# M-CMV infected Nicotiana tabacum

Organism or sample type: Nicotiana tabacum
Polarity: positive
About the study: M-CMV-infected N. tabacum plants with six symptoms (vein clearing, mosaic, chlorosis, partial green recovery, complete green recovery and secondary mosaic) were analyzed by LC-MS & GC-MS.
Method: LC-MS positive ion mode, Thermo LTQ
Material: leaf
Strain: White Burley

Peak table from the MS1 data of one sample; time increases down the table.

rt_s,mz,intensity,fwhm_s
123,222.2,1.6e4,3
123,396.5,1.2e4,2
123,268.2,1.9e4,3
124,188.1,4.0e4,2
124,261.2,1.1e4,2
124,346.3,1.0e4,2
124,413.9,1.1e4,4
125,254.2,1.7e4,4
125,310.1,1.5e4,5
125,385.7,1.9e4,3
125,293.3,1.0e4,3
125,384.9,2.5e4,3
125,257.1,2.3e4,3
125,341.1,1.3e4,2
126,242.2,5.1e4,2
126,461.1,3.7e4,2
126,234.2,3.6e4,2
126,238.2,1.9e4,2
127,178.1,2.9e4,2
127,235.2,3.0e4,2
127,296.2,3.0e4,5
127,384.4,1.0e4,2
128,155.2,4.6e4,2
128,482.4,2.5e4,3
128,387.4,1.8e4,2
128,247.2,1.4e4,2
128,352.2,1.0e4,6
129,332.3,5.0e4,2
129,364.2,1.8e4,2
129,444.3,1.6e4,3
129,337.3,1.2e4,3
129,342.2,1.1e4,2
129,229.1,2.8e4,2
129,475.4,2.2e4,2
129,160.2,1.9e4,8
129,230.1,1.5e4,3
129,516.3,6.0e4,2
129,212.1,3.8e4,2
129,228.2,1.9e4,2
129,190.1,1.7e4,5
129,500.4,1.6e4,2
129,370.1,1.6e4,2
130,301.2,3.1e4,5
130,121.1,1.3e4,14
130,256.2,1.2e4,5
131,208.1,2.7e4,3
131,361.4,1.3e4,3
132,130.1,4.3e4,2
132,246.1,1.1e4,9
132,483.3,2.2e4,2
132,158.2,1.9e4,3
132,468.5,1.6e4,2
132,354.1,1.3e4,2
132,526.6,1.0e4,5
132,440.2,2.1e4,1
132,245.0,2.1e4,2
132,286.3,1.1e4,9
132,290.2,1.0e4,3
132,321.3,1.0e4,3
133,438.3,3.9e4,2
133,146.1,3.3e4,5
133,177.1,3.2e4,2
133,337.1,2.1e4,2
133,223.1,1.3e4,17
133,447.2,9.9e3,2
133,248.2,1.5e4,3
134,298.2,3.5e4,2
134,890.3,4.7e4,1
134,307.2,2.4e4,5
134,192.2,2.1e4,2
134,372.1,1.1e4,2
134,491.2,1.1e4,2
135,208.4,5.8e4,2
135,417.5,4.9e4,2
135,441.1,4.6e4,2
135,681.3,2.0e4,3
135,490.3,1.7e4,3
135,684.4,1.4e4,2
135,578.9,1.3e4,2
135,283.2,1.2e4,3
135,683.3,1.1e4,1
135,672.3,1.1e4,1
135,600.0,1.0e4,2
135,306.2,5.3e4,3
135,514.4,2.7e4,3
135,417.1,2.5e4,3
135,387.1,2.2e4,1
135,328.2,1.9e4,3
135,554.1,1.7e4,1
135,444.4,1.3e4,3
135,293.0,1.2e4,4
135,413.2,3.0e4,1
135,367.3,2.2e4,2
136,510.2,2.2e4,2
136,482.4,1.0e4,1
136,227.2,6.0e4,2
137,385.3,2.3e4,2
137,380.2,2.1e4,2
137,294.0,2.0e4,2
137,289.1,1.8e4,2
137,746.1,1.6e4,2
137,408.5,1.5e4,3
137,188.1,2.7e4,3
137,338.3,1.1e4,2
137,276.2,2.2e4,2
137,433.4,1.6e4,2
137,308.2,1.5e4,2
137,284.2,1.3e4,5
138,245.1,1.4e4,3
138,284.0,1.4e4,5
138,252.1,1.1e4,6
138,295.1,6.0e4,3
138,441.9,3.7e4,2
138,442.6,3.0e4,2
138,882.7,1.5e4,2
138,239.1,1.4e4,3
138,261.3,1.4e4,3
139,303.4,3.4e4,3
139,356.2,2.1e4,2
139,261.1,1.6e4,3
139,235.2,1.2e4,7
139,322.2,1.2e4,3
139,408.0,4.2e4,1
139,281.1,1.9e4,7
140,599.6,3.8e4,2
140,440.6,1.2e4,15
140,296.1,2.1e4,3
141,312.2,2.6e4,3
141,238.1,2.2e4,2
141,392.2,1.8e4,2
141,243.2,1.8e4,2
141,387.1,1.7e4,2
141,389.3,1.4e4,2
141,334.9,1.3e4,8
141,263.2,1.1e4,2
141,231.2,4.7e4,2
141,227.2,3.2e4,2
141,342.1,3.1e4,2
141,347.3,1.4e4,2
142,323.3,2.1e4,4
142,125.1,1.1e4,24
142,395.3,1.0e4,6
143,519.3,1.7e4,2
143,174.2,4.3e4,2
144,264.1,1.5e4,2
144,269.2,1.0e4,5
144,442.0,5.2e4,2
144,265.2,1.6e4,2
144,482.5,1.3e4,2
144,233.2,1.2e4,21
144,442.7,1.1e4,3
144,240.1,1.0e4,13
145,502.1,1.8e4,3
145,268.2,1.4e4,10
145,353.2,1.1e4,3
145,340.3,3.8e4,2
145,385.2,1.3e4,2
146,216.2,2.6e4,3
146,583.7,2.6e4,5
146,504.1,1.4e4,4
146,509.4,1.3e4,3
147,292.4,2.4e4,10
147,379.3,2.0e4,2
147,214.1,1.2e4,21
147,112.1,1.1e4,2
148,308.3,6.0e4,2
148,272.3,2.9e4,2
148,310.3,2.8e4,2
148,359.3,2.0e4,2
148,345.3,1.2e4,4
148,355.1,5.3e4,2
148,176.1,3.2e4,4
148,377.2,1.9e4,2
148,373.0,1.5e4,2
149,262.2,5.5e4,2
149,372.1,2.3e4,3
149,519.1,1.6e4,3
149,416.4,1.2e4,3
149,484.4,2.2e4,3
150,496.5,2.1e4,2
150,472.4,1.9e4,2
150,470.5,1.4e4,4
150,295.0,4.8e4,2
150,194.1,3.0e4,2
150,389.5,2.1e4,9
150,482.4,1.2e4,6
151,405.4,1.3e4,4
151,276.1,2.5e4,2
151,390.0,1.3e4,5
151,246.2,1.2e4,4
151,431.2,9.9e3,2
152,392.0,3.4e4,3
152,218.1,2.2e4,8
152,146.0,2.2e4,3
152,242.1,1.0e4,3
152,285.2,2.2e4,2
152,370.1,2.2e4,2
152,355.1,2.0e4,3
152,356.2,1.7e4,2
152,193.3,1.6e4,3
153,413.3,2.9e4,2
153,314.3,1.4e4,5
153,359.3,1.3e4,2
153,578.4,1.1e4,3
153,318.1,4.0e4,2
153,323.2,1.9e4,2
153,433.3,1.3e4,2
153,668.0,1.0e4,3
154,232.1,2.2e4,3
154,312.2,1.6e4,4
154,288.2,1.4e4,16
155,516.4,1.3e4,3
155,726.0,1.1e4,4
155,363.3,2.2e4,10
155,401.1,1.1e4,3
155,156.1,1.0e4,5
156,211.2,2.9e4,3
156,484.0,2.2e4,13
156,514.4,2.1e4,2
156,725.3,1.5e4,7
156,421.4,1.5e4,3
156,299.3,1.4e4,3
156,294.2,1.3e4,3
156,472.4,2.9e4,2
157,199.0,5.4e4,24
157,306.3,2.9e4,2
157,234.1,2.5e4,5
157,219.1,2.4e4,2
157,252.1,2.1e4,5
157,143.1,1.9e4,25
157,370.1,1.8e4,2
157,365.3,1.1e4,5
157,403.4,3.3e4,2
157,227.1,3.2e4,2
157,179.1,2.7e4,2
157,221.1,2.6e4,2
157,373.3,1.4e4,2
157,251.2,1.4e4,3
157,384.2,1.3e4,2
157,461.3,2.2e4,2
157,794.7,2.1e4,2
157,226.2,1.1e4,23
158,450.2,3.3e4,2
158,455.3,9.9e3,6
158,162.2,2.4e4,4
158,337.1,2.4e4,1
158,290.6,2.2e4,2
158,289.3,1.9e4,4
158,338.1,1.6e4,2
158,468.5,1.1e4,2
159,254.1,5.1e4,2
159,190.1,5.0e4,2
159,358.4,5.0e4,2
159,225.1,3.9e4,2
159,336.3,2.1e4,2
159,426.3,1.8e4,1
159,436.2,1.7e4,2
159,427.3,1.4e4,2
159,470.5,1.3e4,3
159,283.4,1.2e4,4
159,574.2,2.2e4,2
159,374.1,2.1e4,2
159,406.2,1.9e4,4
159,575.3,1.7e4,3
159,441.5,1.7e4,3
159,271.2,1.6e4,2
159,389.3,1.6e4,4
159,576.3,1.5e4,2
159,412.3,1.4e4,2
159,373.4,1.3e4,1
159,354.1,1.3e4,4
159,387.4,1.3e4,4
159,259.2,1.3e4,2
159,442.4,1.2e4,2
159,407.3,1.2e4,6
159,595.2,1.1e4,4
159,573.4,1.0e4,2
159,572.3,1.0e4,2
159,381.4,5.1e4,2
159,439.3,4.8e4,2
159,493.4,2.8e4,4
159,501.4,2.6e4,2
159,454.3,2.2e4,3
159,353.1,2.2e4,4
159,458.4,1.8e4,4
159,352.2,1.7e4,3
159,257.4,1.7e4,2
159,613.8,1.4e4,2
159,467.5,1.2e4,4
159,609.6,1.2e4,2
159,618.6,1.0e4,4
159,598.1,9.9e3,3
160,591.2,4.2e4,2
160,628.4,3.9e4,2
160,216.1,2.8e4,2
160,596.4,2.4e4,2
160,245.1,2.4e4,3
160,834.2,2.2e4,2
160,611.1,1.8e4,2
160,459.2,1.6e4,3
160,597.2,1.5e4,4
160,268.2,1.3e4,4
160,306.2,1.3e4,4
160,433.4,1.2e4,3
160,258.1,4.5e4,2
160,609.1,4.3e4,1
160,621.9,3.7e4,3
160,434.3,3.5e4,3
160,499.1,3.3e4,4
160,110.1,2.9e4,2
160,82.8,2.9e4,3
160,386.2,2.5e4,3
160,456.6,2.4e4,3
160,605.4,2.1e4,2
160,608.2,1.9e4,2
160,604.4,1.7e4,2
160,319.2,1.7e4,2
160,423.3,1.6e4,3
160,366.3,1.5e4,4
160,611.3,1.5e4,3
160,594.2,1.5e4,2
161,413.2,4.7e4,2
161,183.3,3.1e4,3
161,333.3,3.0e4,2
161,458.1,2.2e4,2
161,316.1,1.9e4,4
161,422.3,1.7e4,3
161,452.5,1.5e4,3
161,385.3,1.1e4,4
161,626.3,1.0e4,2
161,641.4,1.0e4,3
161,302.1,3.1e4,3
161,485.0,1.5e4,2
161,358.1,1.2e4,2
161,867.1,1.0e4,5
161,347.4,4.9e4,2
161,227.2,2.7e4,2
161,348.4,1.9e4,2
161,713.6,1.9e4,1
161,466.4,1.4e4,3
162,150.1,4.3e4,8
162,212.2,4.2e4,2
162,334.3,1.9e4,2
162,191.1,1.5e4,4
162,702.2,2.5e4,3
163,156.1,1.4e4,3
163,289.9,1.3e4,5
163,295.2,2.2e4,3
163,158.2,1.6e4,4
163,578.4,1.6e4,4
163,296.2,1.3e4,3
163,327.3,1.2e4,4
163,429.3,1.1e4,2
164,414.3,2.2e4,3
164,465.4,2.2e4,2
164,460.2,1.5e4,3
164,144.1,1.4e4,6
164,640.9,1.1e4,3
164,92.1,1.1e4,20
164,419.3,1.9e4,2
164,378.4,1.8e4,3
165,377.3,3.0e4,2
165,265.2,2.5e4,2
165,320.9,2.0e4,4
165,230.2,1.2e4,6
165,519.2,1.2e4,2
165,436.2,1.1e4,3
165,209.2,2.7e4,4
165,721.6,1.6e4,2
165,469.4,1.1e4,5
165,372.3,1.1e4,3
165,386.1,5.7e4,3
165,441.4,3.3e4,3
165,484.5,3.3e4,3
165,388.2,2.2e4,2
165,468.4,2.0e4,2
165,490.5,1.5e4,2
165,357.3,1.4e4,3
165,503.0,1.2e4,3
166,445.5,4.2e4,2
166,439.3,3.7e4,2
166,231.3,3.7e4,1
166,482.5,3.3e4,2
166,272.3,2.9e4,2
166,284.1,2.8e4,3
166,487.1,2.3e4,2
166,427.4,1.8e4,3
166,260.0,1.7e4,2
166,489.4,1.7e4,2
166,500.4,1.5e4,2
166,622.3,1.4e4,2
166,368.0,1.2e4,3
166,353.4,1.2e4,2
166,521.4,1.2e4,2
166,412.3,1.1e4,3
166,231.9,4.7e4,2
166,853.8,4.6e4,2
166,480.0,4.4e4,2
166,274.1,3.8e4,2
166,510.3,3.7e4,2
